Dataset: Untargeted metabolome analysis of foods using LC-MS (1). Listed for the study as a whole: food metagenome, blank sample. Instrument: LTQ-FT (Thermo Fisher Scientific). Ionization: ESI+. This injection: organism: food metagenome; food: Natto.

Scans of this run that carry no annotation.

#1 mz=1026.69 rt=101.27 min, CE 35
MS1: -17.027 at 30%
# + (0-15%)
912.8035, 716.4668, 584.1906
# ++ (15-50%)
998.5348, 913.6735, 895.3652, 894.3615, 867.4529, 866.5961, 798.5890, 669.2451, 548.2555
# +++ (50-100%)
1008.8627, 1008.2266, 689.4423, 688.5568, 687.5286, 686.2172

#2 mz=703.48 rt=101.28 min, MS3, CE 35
# + (0-15%)
543.8313, 455.3129, 412.8911, 245.0721, 217.1645
# ++ (15-50%)
586.1691, 554.1021, 527.3198, 525.9940, 473.1887, 379.0570, 360.3193, 344.1313, 299.0003
# +++ (50-100%)
685.5052, 572.3165, 459.3539, 441.1875

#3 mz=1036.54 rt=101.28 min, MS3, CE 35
# + (0-15%)
992.2330, 920.6342, 850.5764, 807.5857, 676.5521, 596.1439, 536.1481, 463.4396, 441.1937
# ++ (15-50%)
1018.5537, 951.2866, 923.5062, 860.4657, 792.4995, 581.2883
# +++ (50-100%)
905.4985, 685.4854, 677.3379

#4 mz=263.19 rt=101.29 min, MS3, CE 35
# + (0-15%)
161.0199, 149.1272, 136.9768
# +++ (50-100%)
245.2469

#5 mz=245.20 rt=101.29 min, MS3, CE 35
# + (0-15%)
187.1580, 151.0138, 137.1109, 123.0862, 121.0834, 118.9378, 107.1705, 104.7608
# ++ (15-50%)
217.1059, 203.0953, 163.1154, 149.0928, 147.0092, 135.0699, 133.1283
# +++ (50-100%)
189.1396, 175.1590, 161.1750

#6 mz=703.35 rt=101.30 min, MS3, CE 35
# + (0-15%)
685.1905, 657.4586, 590.6714, 473.2621, 455.2173, 411.6893, 360.3255, 344.4760, 328.0669, 324.3174, 217.1734
# ++ (15-50%)
572.2676, 544.4301, 441.1160, 352.1259, 277.9900
# +++ (50-100%)
459.3218, 412.9934

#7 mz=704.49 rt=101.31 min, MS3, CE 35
# + (0-15%)
591.7393, 528.2336, 441.0992, 344.1132, 341.6963, 246.1125, 195.5861
# ++ (15-50%)
686.5656, 572.4171, 555.4029, 527.4368, 479.0195, 474.1476, 442.0549, 413.1163
# +++ (50-100%)
573.3258, 460.2170, 459.3662

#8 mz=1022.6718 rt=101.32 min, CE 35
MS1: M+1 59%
# + (0-15%)
863.3879, 794.6024, 778.4163, 681.3501, 667.4550, 663.4366, 582.4434, 564.2850, 554.4000, 536.2797, 469.2377, 441.2276
# ++ (15-50%)
909.5029, 891.6168
# +++ (50-100%)
1004.5425, 685.5306

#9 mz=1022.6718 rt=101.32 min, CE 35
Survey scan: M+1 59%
# + (0-15%)
1005.6307, 863.4507, 794.4624, 778.4151, 686.5087, 681.3895, 667.4405, 663.2649, 582.3480, 564.2681, 554.3549, 536.2236, 469.1876, 441.3669
# ++ (15-50%)
1004.6322, 909.4381, 891.4871
# +++ (50-100%)
685.4365

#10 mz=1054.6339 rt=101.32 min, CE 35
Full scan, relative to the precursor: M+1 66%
# + (0-15%)
939.5543, 895.4296, 826.5371, 810.4816, 713.3248, 695.3786, 685.5179, 614.2607, 596.2805, 572.3682, 501.2104, 483.2639, 459.2574, 441.1787
# ++ (15-50%)
941.5267, 923.4319
# +++ (50-100%)
1036.5157, 703.4515

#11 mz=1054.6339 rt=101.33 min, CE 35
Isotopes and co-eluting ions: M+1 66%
# + (0-15%)
923.3254, 714.5654, 686.4352, 685.3420, 615.3506, 596.3485, 572.3888, 459.2480, 441.4054
# ++ (15-50%)
1036.9004, 942.6920, 939.8712, 924.5583, 827.6666, 614.1813
# +++ (50-100%)
1037.7446, 704.4313, 703.3904

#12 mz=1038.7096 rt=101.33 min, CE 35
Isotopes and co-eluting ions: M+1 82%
# + (0-15%)
542.6631
# ++ (15-50%)
924.7169, 907.3545, 582.4620, 428.9937, 398.4823, 352.2048, 326.2677
# +++ (50-100%)
1020.7048, 919.9192, 810.4927, 763.9794, 676.5092

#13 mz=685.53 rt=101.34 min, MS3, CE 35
# + (0-15%)
649.4744, 572.3775, 526.2692, 459.1875, 437.2041, 413.2759, 360.2451, 326.2515, 227.0929
# ++ (15-50%)
667.5090, 536.3517, 508.2542, 455.2745, 423.1031, 395.1623, 342.1340
# +++ (50-100%)
554.4415, 441.3307

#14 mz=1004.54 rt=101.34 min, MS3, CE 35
# + (0-15%)
976.3043
# ++ (15-50%)
987.6891, 889.5570, 863.5975, 845.3583, 776.5376, 663.2397, 564.0736, 546.4625, 545.7419, 433.4621
# +++ (50-100%)
986.7087, 891.4380, 873.5060, 775.4828, 760.3722, 667.5259, 645.3491

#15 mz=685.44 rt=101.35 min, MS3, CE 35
# + (0-15%)
572.3368, 413.2883, 360.1954, 342.1266, 328.1954, 326.2053, 228.9533, 227.0084
# ++ (15-50%)
667.4984, 536.3343, 526.4073, 508.3325, 459.2885, 455.2083, 423.2163, 395.1573
# +++ (50-100%)
554.3848, 441.3428

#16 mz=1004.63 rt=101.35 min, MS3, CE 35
# + (0-15%)
905.6987, 679.1373, 662.1755, 621.3120
# ++ (15-50%)
846.0690, 778.2855, 776.5765, 760.4193, 663.2982, 645.4448, 568.4930, 564.2148, 546.1560
# +++ (50-100%)
986.5565, 891.5400, 873.4769, 845.3168, 667.4208

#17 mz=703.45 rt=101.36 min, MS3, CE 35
# + (0-15%)
657.5507, 640.7042, 586.3784, 544.3017, 527.2561, 313.9965, 265.2165, 245.0775, 229.0004
# ++ (15-50%)
685.3469, 554.3432, 525.8968, 473.2234, 441.1729, 360.1531, 328.2346
# +++ (50-100%)
572.3209, 459.2703

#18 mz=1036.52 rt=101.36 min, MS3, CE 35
# ++ (15-50%)
1018.6033, 895.1989, 892.5231, 850.4216, 807.2595, 796.4255, 792.5743, 677.5289, 639.3733, 596.4343, 578.1976, 342.1569
# +++ (50-100%)
1008.7948, 923.3435, 905.3733, 826.6483, 808.2698, 685.4620

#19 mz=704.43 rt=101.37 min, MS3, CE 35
# ++ (15-50%)
668.3770, 591.3326, 555.3806, 527.2747, 526.3091, 497.2520, 472.9587, 442.2185, 414.2042, 413.2544, 345.2352, 245.0923
# +++ (50-100%)
573.3416, 572.3710, 460.3383, 459.3002, 441.0718, 315.0630

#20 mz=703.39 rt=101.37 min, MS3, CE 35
# + (0-15%)
657.4808, 585.9922, 544.3956, 527.1284, 526.1301, 365.3586, 344.0446, 328.0997, 245.1246, 217.0516
# ++ (15-50%)
685.4163, 554.2819, 473.1729, 441.1124, 413.0804, 360.1530
# +++ (50-100%)
572.3282, 459.2525

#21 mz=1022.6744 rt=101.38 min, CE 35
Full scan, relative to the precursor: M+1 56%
# + (0-15%)
873.4994, 863.4885, 794.4163, 778.4165, 681.4124, 667.4969, 663.3503, 582.4789, 564.2577, 554.3157, 536.2865, 469.1406, 441.2926
# ++ (15-50%)
1004.5442, 909.5192, 891.5251
# +++ (50-100%)
685.4349

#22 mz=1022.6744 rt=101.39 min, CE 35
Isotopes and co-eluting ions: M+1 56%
# + (0-15%)
909.6505, 909.0214, 892.5052, 863.4503, 794.5083, 778.3629, 681.4133, 667.4139, 663.3964, 582.3164, 554.3492, 469.2867, 441.3453
# ++ (15-50%)
1005.7147, 1004.5881, 891.4685, 686.4385
# +++ (50-100%)
685.4759

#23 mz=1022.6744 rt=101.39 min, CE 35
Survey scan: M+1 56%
# + (0-15%)
864.2421, 682.3656, 582.3584, 555.3093, 441.2683
# ++ (15-50%)
1005.7528, 911.6323, 910.5729, 893.5074, 892.4739, 865.5519, 796.5433, 668.4667, 583.3448
# +++ (50-100%)
1006.6404, 687.4313, 686.4211, 685.4739

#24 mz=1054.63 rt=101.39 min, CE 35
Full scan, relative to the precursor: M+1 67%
# + (0-15%)
1035.9834, 905.4103, 895.4878, 826.5527, 810.4287, 713.4103, 695.4381, 685.4876, 614.1228, 596.2775, 572.3931, 554.3718, 501.1891, 459.2993
# ++ (15-50%)
1036.6069, 941.4448, 923.5189
# +++ (50-100%)
703.3844

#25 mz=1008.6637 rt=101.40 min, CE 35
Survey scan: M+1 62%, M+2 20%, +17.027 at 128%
# + (0-15%)
891.4978, 778.4365, 685.6076, 670.9265, 663.4036, 657.4843, 568.4325, 441.2034
# ++ (15-50%)
909.4709, 895.4910, 877.5604, 849.4990, 780.5632, 681.4199, 653.4021, 582.3524
# +++ (50-100%)
990.5959, 671.5278

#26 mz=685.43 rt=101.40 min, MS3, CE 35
# + (0-15%)
639.5385, 572.3679, 526.3465, 360.3293, 229.0315, 227.0602
# ++ (15-50%)
667.4461, 536.2792, 509.3257, 508.1908, 459.3453, 455.1843, 423.1816, 395.2101, 342.2480, 328.2382
# +++ (50-100%)
554.4091, 441.2592

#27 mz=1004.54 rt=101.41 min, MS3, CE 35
# + (0-15%)
888.5917, 778.4294, 663.4940, 662.3853, 658.4045, 554.3448
# ++ (15-50%)
986.6930, 905.4386, 891.5752, 873.3536, 845.4017, 776.4001, 775.3011, 760.3633, 645.3654, 564.3088, 546.2845
# +++ (50-100%)
667.4288

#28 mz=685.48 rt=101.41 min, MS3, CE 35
# + (0-15%)
572.3914, 568.3687, 526.2624, 509.2723, 459.2499, 360.2078, 342.2032, 328.1818, 326.3094, 227.2034
# ++ (15-50%)
667.4662, 554.3568, 536.3181, 508.1616, 455.2230, 423.1963, 395.2045
# +++ (50-100%)
441.3363

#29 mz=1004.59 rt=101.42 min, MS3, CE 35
# + (0-15%)
976.8473, 564.7145, 433.2253
# ++ (15-50%)
986.8104, 905.7024, 863.7454, 845.5259, 776.4817, 775.5156, 760.5424, 663.3369, 652.8897, 645.4658, 554.4315, 546.2524
# +++ (50-100%)
891.4019, 873.5509, 667.5276

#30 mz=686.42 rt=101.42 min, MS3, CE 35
# ++ (15-50%)
667.6414, 650.3195, 554.2146, 537.3277, 536.4410, 526.3925, 510.4111, 509.3915, 508.0922, 459.3458, 456.1365, 455.1505, 423.2111, 395.3390
# +++ (50-100%)
668.5303, 555.4319, 442.2824, 441.2492

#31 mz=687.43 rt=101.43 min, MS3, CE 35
# ++ (15-50%)
669.5664, 668.4086, 640.3702, 556.4727, 555.5233, 537.9630, 510.3701, 509.1214, 460.2354, 459.2691, 425.1044, 423.9721, 423.2210, 397.4249
# +++ (50-100%)
554.8456, 443.3440, 442.1722, 441.3068

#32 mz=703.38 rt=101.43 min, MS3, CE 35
# + (0-15%)
342.4247, 327.7159
# ++ (15-50%)
685.3530, 667.5460, 555.3121, 554.6028, 552.3992, 499.1628, 496.1364, 366.3733, 344.2253, 314.8224, 194.8042
# +++ (50-100%)
572.3072, 526.6286, 473.2256, 459.3631, 413.0472

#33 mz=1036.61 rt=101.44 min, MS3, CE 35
# ++ (15-50%)
1022.0469, 990.8312, 905.6119, 888.8065, 792.5055, 560.0344, 508.2043, 437.2580, 352.1523
# +++ (50-100%)
923.5981, 921.7025, 695.4660, 685.6593, 325.1451

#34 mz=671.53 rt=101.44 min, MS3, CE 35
# + (0-15%)
558.3290, 540.4277, 491.2130, 455.0316, 413.1285, 346.3995
# ++ (15-50%)
526.4434, 508.2522, 445.1211, 427.2131, 423.2701, 395.3466, 328.0880, 283.1048, 227.0848
# +++ (50-100%)
653.5251, 554.3821, 441.2789

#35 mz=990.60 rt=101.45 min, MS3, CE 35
# + (0-15%)
892.5319, 874.3903, 859.1003, 814.5388, 762.4917, 761.4771, 760.7507, 659.4259, 645.0421, 639.2247, 546.4453, 540.4043
# ++ (15-50%)
972.6842, 877.6876, 831.3666, 663.4159, 564.2233
# +++ (50-100%)
653.4061

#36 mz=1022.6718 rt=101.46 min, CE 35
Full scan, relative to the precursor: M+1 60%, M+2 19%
# + (0-15%)
873.3820, 863.4219, 794.4688, 778.4256, 681.4668, 667.6738, 663.4675, 582.3521, 564.2679, 554.3159, 536.3658, 469.2480, 441.3165
# ++ (15-50%)
909.6525, 891.5708
# +++ (50-100%)
1004.6652, 685.4345

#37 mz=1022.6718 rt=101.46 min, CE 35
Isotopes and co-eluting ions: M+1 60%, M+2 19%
# + (0-15%)
1005.6038, 794.5613, 778.4208, 686.4412, 681.4146, 667.4139, 663.3923, 582.3257, 564.2051, 554.3074, 536.2179, 469.1913, 441.3389
# ++ (15-50%)
909.4868, 891.4597, 863.4259
# +++ (50-100%)
1004.5942, 685.4351

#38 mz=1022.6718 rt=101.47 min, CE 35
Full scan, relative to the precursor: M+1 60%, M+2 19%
# + (0-15%)
909.7777, 893.6210, 795.5096, 687.5033, 682.4644, 668.5104, 582.3418, 555.4386, 442.2488, 441.2053
# ++ (15-50%)
1006.5914, 910.6147, 892.5007, 864.5156, 685.4777, 583.3451
# +++ (50-100%)
1005.5774, 686.4362

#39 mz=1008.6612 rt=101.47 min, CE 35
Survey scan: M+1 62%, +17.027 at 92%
# + (0-15%)
891.5785, 877.5999, 859.4518, 780.6514, 778.3201, 663.4453, 653.4655, 582.3591, 568.2870, 554.2494, 469.1605, 451.2121, 441.2021
# ++ (15-50%)
909.6160, 849.3290, 681.4232
# +++ (50-100%)
990.5730, 671.4968

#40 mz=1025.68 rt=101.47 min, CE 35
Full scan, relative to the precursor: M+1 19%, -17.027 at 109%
# + (0-15%)
912.6135, 865.4369, 796.5065, 780.5272, 669.5394, 442.3669
# ++ (15-50%)
1006.7593, 911.3118, 894.6412, 893.6453, 866.5061, 685.4763, 584.3465, 583.3634
# +++ (50-100%)
1007.7240, 688.5728, 687.4886, 686.4857

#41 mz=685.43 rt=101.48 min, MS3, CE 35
# + (0-15%)
568.2430, 360.1838, 341.9894, 328.1814, 326.0172, 281.2484, 229.1015, 227.1542
# ++ (15-50%)
667.5584, 536.4220, 526.5510, 508.2820, 459.3091, 455.2391, 423.1960, 395.0778
# +++ (50-100%)
554.4083, 441.2350

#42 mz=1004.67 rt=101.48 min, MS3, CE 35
# + (0-15%)
976.5746, 917.5665, 905.2698, 792.6112, 775.4777, 582.5090, 554.4401, 469.2744, 441.3974
# ++ (15-50%)
776.5795, 760.4957, 663.1029, 645.2175
# +++ (50-100%)
986.6509, 891.4297, 873.6372, 845.2924, 667.5447

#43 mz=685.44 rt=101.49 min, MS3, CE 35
# + (0-15%)
649.5345, 568.2609, 526.3538, 509.3615, 459.4075, 437.3332, 360.1182, 342.1245, 326.0919, 227.0806
# ++ (15-50%)
667.3244, 536.1606, 508.3669, 455.2010, 423.1472, 395.2623
# +++ (50-100%)
554.2822, 441.2780

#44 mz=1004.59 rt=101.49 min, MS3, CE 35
# + (0-15%)
918.0540, 888.5686, 775.4147, 662.3525, 282.0564
# ++ (15-50%)
891.6591, 873.5950, 863.6248, 845.3796, 776.4526, 760.2785, 663.5132, 645.3375, 554.1979, 546.3326, 441.2077
# +++ (50-100%)
986.5010, 667.4080

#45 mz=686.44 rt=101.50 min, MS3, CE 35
# + (0-15%)
342.2111, 227.0516
# ++ (15-50%)
668.3754, 640.7328, 537.2953, 536.3597, 527.4411, 510.2328, 509.2956, 455.0919, 424.2616, 423.2056, 396.2797, 227.9869
# +++ (50-100%)
555.3303, 554.4127, 442.3339, 441.3658

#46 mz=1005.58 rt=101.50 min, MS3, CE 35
# ++ (15-50%)
977.8806, 920.3250, 892.2333, 846.4293, 828.9750, 793.7246, 776.6014, 761.5018, 760.4501, 667.4402, 664.6274, 582.7494, 547.2979, 433.3662
# +++ (50-100%)
987.5071, 906.3248, 874.6021, 668.5305

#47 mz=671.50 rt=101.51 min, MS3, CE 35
# + (0-15%)
625.3298, 608.2477, 536.2935, 509.4758, 455.3167, 427.2538, 346.0814, 342.1147, 327.9326, 227.2148
# ++ (15-50%)
653.4091, 526.2708, 508.1644, 445.3400, 423.2033, 395.1248
# +++ (50-100%)
554.3785, 441.3296

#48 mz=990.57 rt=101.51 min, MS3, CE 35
# + (0-15%)
928.9683, 892.5972, 860.0792, 832.2227, 760.4960, 746.5321, 564.1541, 508.3618, 445.5067
# ++ (15-50%)
891.6534, 873.7828, 859.2245, 831.2500, 663.3534, 645.2766, 423.0593
# +++ (50-100%)
972.5452, 653.4703

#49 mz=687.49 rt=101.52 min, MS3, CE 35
# ++ (15-50%)
669.4026, 622.7861, 554.7839, 538.1783, 460.4398, 457.0198, 456.3317, 455.2927, 424.1551, 423.2333, 395.4470, 228.7892, 227.2128
# +++ (50-100%)
556.4626, 555.4757, 443.2980, 442.3021, 441.3155

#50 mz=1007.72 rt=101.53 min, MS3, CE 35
# ++ (15-50%)
979.5797, 943.2188, 908.6500, 893.6378, 865.3947, 860.2224, 846.3262, 797.4956, 779.5817, 762.1553, 555.4205, 537.3606, 502.5069
# +++ (50-100%)
989.4883, 894.6610, 876.3608, 778.5291, 670.5714

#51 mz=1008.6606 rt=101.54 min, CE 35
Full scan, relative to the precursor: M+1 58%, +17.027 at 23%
# + (0-15%)
980.5239, 972.5858, 891.5717, 859.5073, 849.5116, 780.5724, 778.4680, 663.4557, 653.5018, 582.3783, 568.4736, 469.1911, 441.2257
# ++ (15-50%)
909.5345, 877.4801, 681.3515
# +++ (50-100%)
990.5638, 671.4468

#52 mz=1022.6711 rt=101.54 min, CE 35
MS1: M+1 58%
# + (0-15%)
995.6541, 893.5455, 795.4556, 682.4219, 668.5712, 555.5159, 470.2849
# ++ (15-50%)
1006.6365, 910.6168, 892.5806, 864.4772, 687.5122, 583.3813, 582.4078, 441.2945
# +++ (50-100%)
1005.6089, 686.4498, 685.4597

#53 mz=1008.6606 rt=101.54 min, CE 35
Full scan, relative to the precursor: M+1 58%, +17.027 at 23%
# + (0-15%)
910.5873, 878.6123, 877.4760, 850.3448, 849.5150, 780.4797, 682.5410, 681.3387, 653.4240, 582.2616, 568.3912, 554.2145, 441.2366
# ++ (15-50%)
991.6523, 990.5605, 909.4802, 672.5707
# +++ (50-100%)
671.4467

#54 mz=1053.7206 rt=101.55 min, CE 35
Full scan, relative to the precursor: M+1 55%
# ++ (15-50%)
1035.7546, 1020.2804, 939.6056, 938.6136, 935.6696, 922.5812, 876.2429, 709.5956, 703.4548, 698.5778, 697.3105, 693.7493, 411.0536
# +++ (50-100%)
1034.7140, 1034.0190, 702.7336, 701.3660, 700.5631

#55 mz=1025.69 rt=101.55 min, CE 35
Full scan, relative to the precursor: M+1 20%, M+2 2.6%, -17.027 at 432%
# + (0-15%)
997.4763, 865.5271, 797.4314, 780.2938, 582.3690
# ++ (15-50%)
912.6570, 911.6927, 894.7433, 893.5945, 796.5404, 685.5599, 584.1821, 555.3775
# +++ (50-100%)
1007.6837, 1006.5759, 688.4760, 687.4669, 686.4824

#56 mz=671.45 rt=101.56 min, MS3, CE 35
# + (0-15%)
635.3299, 625.3813, 572.5797, 526.3669, 522.1747, 395.2755, 346.1500, 328.1778, 326.0685, 227.1404
# ++ (15-50%)
653.3830, 536.1461, 508.2834, 455.2617, 445.2323, 423.2254
# +++ (50-100%)
554.3304, 441.3409

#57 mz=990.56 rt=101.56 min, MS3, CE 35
# + (0-15%)
859.7919, 849.3425, 681.2666, 663.3292, 540.3435, 536.1743, 427.3699
# ++ (15-50%)
972.5648, 891.5581, 873.5532, 859.1885, 831.4135, 762.4882, 760.5118, 645.6036, 546.5863, 433.2824
# +++ (50-100%)
653.4624

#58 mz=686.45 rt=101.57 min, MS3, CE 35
# ++ (15-50%)
573.3928, 569.4349, 537.3189, 536.4419, 527.1481, 510.2354, 509.2463, 455.2953, 361.3929, 360.2545, 328.2096
# +++ (50-100%)
668.4502, 555.4326, 554.3303, 442.1176, 441.2659, 424.1570, 395.1765

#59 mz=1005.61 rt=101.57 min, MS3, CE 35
# ++ (15-50%)
892.9302, 874.2903, 873.4285, 846.7466, 845.7628, 794.6219, 777.6720, 776.4982, 677.6473, 654.3138, 646.4283, 546.4156, 522.6160
# +++ (50-100%)
987.5687, 892.3268, 761.3760, 668.5540, 667.4272

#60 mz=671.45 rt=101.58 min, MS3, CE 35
# + (0-15%)
635.3117, 540.2122, 526.2787, 522.3353, 508.2807, 455.2531, 445.1314, 345.9933, 342.0353, 328.1605, 326.2722, 227.1344
# ++ (15-50%)
653.4192, 536.3671, 422.9928, 395.2020
# +++ (50-100%)
554.2809, 441.2996

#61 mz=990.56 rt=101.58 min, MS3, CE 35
# + (0-15%)
875.7456
# ++ (15-50%)
962.8660, 905.6440, 903.7328, 891.4690, 877.4584, 873.3798, 859.4448, 778.2900, 762.4495, 761.6224, 663.6318, 536.4594
# +++ (50-100%)
972.5803, 760.5338, 653.4723, 645.2957, 564.4291

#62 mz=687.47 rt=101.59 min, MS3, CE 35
# ++ (15-50%)
669.6485, 651.5396, 624.4162, 556.4226, 555.6116, 554.6116, 536.1903, 528.6081, 510.5488, 509.8682, 460.0954, 457.3770, 423.0627, 397.2541, 329.1939, 327.3311
# +++ (50-100%)
443.3090, 442.5627

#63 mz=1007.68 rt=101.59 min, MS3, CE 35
# ++ (15-50%)
962.4326, 922.7734, 891.7845, 848.7467, 779.5057, 762.9792, 716.4194, 664.1872, 663.1853, 566.5291, 429.4677, 391.7679
# +++ (50-100%)
989.6506, 894.5504, 876.3247, 761.5872, 670.5054, 669.2770

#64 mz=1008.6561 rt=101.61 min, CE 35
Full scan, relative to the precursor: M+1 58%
# + (0-15%)
910.4911, 909.4712, 878.5525, 850.4408, 849.4281, 780.5237, 682.3640, 653.4102, 582.3202, 568.3488, 469.1267, 441.2472
# ++ (15-50%)
991.6713, 990.5719, 877.4795, 681.4156, 672.4799
# +++ (50-100%)
671.4534

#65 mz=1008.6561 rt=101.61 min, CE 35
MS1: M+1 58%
# + (0-15%)
911.5262, 781.5094, 681.3876, 664.4637, 654.4525, 583.3195, 582.2769, 442.2885, 441.2351
# ++ (15-50%)
992.5326, 910.5262, 878.4342, 850.5540, 682.4004, 673.4364
# +++ (50-100%)
991.5701, 672.4717, 671.4420

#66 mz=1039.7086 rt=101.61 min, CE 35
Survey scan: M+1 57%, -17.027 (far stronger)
# + (0-15%)
607.5837
# ++ (15-50%)
1022.2649, 1020.7205, 1019.9177, 975.4954, 925.4768, 908.4878, 907.5281, 890.6093, 811.5637, 809.3510, 699.5608, 680.4257, 584.6072, 437.2114
# +++ (50-100%)
1021.5776, 702.4939, 701.4482

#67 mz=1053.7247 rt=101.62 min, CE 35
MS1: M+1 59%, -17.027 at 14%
# + (0-15%)
993.4099, 940.6934, 903.6759, 804.4232, 778.2286, 756.5933, 727.5209, 724.7060, 702.8162, 701.6261, 698.5631, 584.3909, 486.1345, 467.4283
# ++ (15-50%)
938.8855, 700.5017, 683.5151
# +++ (50-100%)
1035.8859

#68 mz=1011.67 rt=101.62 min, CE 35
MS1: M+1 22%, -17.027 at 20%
# + (0-15%)
983.7002, 975.4253, 911.5472, 852.5574, 783.6182, 782.9220, 655.7387, 584.3882
# ++ (15-50%)
912.5627, 880.5658, 879.5406, 683.6511, 671.4305
# +++ (50-100%)
993.7725, 993.1200, 674.4938, 673.4174, 672.4537

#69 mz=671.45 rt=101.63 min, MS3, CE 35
# + (0-15%)
635.4461, 558.5201, 526.4896, 522.0880, 509.1393, 455.2944, 445.2482, 346.0842, 342.1350, 328.1495, 227.1342
# ++ (15-50%)
653.4157, 536.3674, 508.2556, 423.1986, 395.0505
# +++ (50-100%)
554.3785, 441.3472

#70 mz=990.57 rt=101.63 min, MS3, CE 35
# + (0-15%)
891.5404, 873.4786, 778.5730, 762.4409, 607.5436, 540.3984, 536.2797
# ++ (15-50%)
972.5913, 962.6055, 859.5687, 831.4381, 780.5173, 761.4868, 760.3832, 645.2428, 546.1379, 433.4407
# +++ (50-100%)
653.5547

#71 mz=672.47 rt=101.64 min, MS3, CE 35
# + (0-15%)
653.7029, 527.3999, 424.2151, 423.0781, 414.5867, 397.1564, 339.9902, 228.1906
# ++ (15-50%)
654.5341, 537.0674, 508.8133, 456.1714, 455.2827, 445.1086, 395.3799
# +++ (50-100%)
555.3438, 442.3611, 441.2773

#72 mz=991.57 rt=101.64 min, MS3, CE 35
# + (0-15%)
666.4016, 654.1236, 433.4088
# ++ (15-50%)
963.7439, 902.7917, 892.8712, 832.3466, 778.8489, 775.5643, 761.5756, 747.0173, 646.4584, 607.8076, 564.4817, 328.4440
# +++ (50-100%)
973.7109, 653.4962, 547.6417

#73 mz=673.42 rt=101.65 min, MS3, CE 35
# ++ (15-50%)
555.4484, 541.5651, 528.5474, 508.7607, 456.2102, 446.6491, 441.4448, 424.2163, 411.1804, 397.3544, 384.1821, 229.1129, 228.1176
# +++ (50-100%)
655.5023, 556.3862, 538.3517, 443.3892, 442.4817

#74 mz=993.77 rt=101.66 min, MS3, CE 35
# ++ (15-50%)
908.9946, 894.6191, 880.4542, 861.7166, 851.7271, 834.5632, 833.7871, 765.5402, 762.4686, 655.6431, 546.6926, 541.4710
# +++ (50-100%)
975.8384, 862.7817, 763.4620, 656.5104, 654.4873, 647.2613
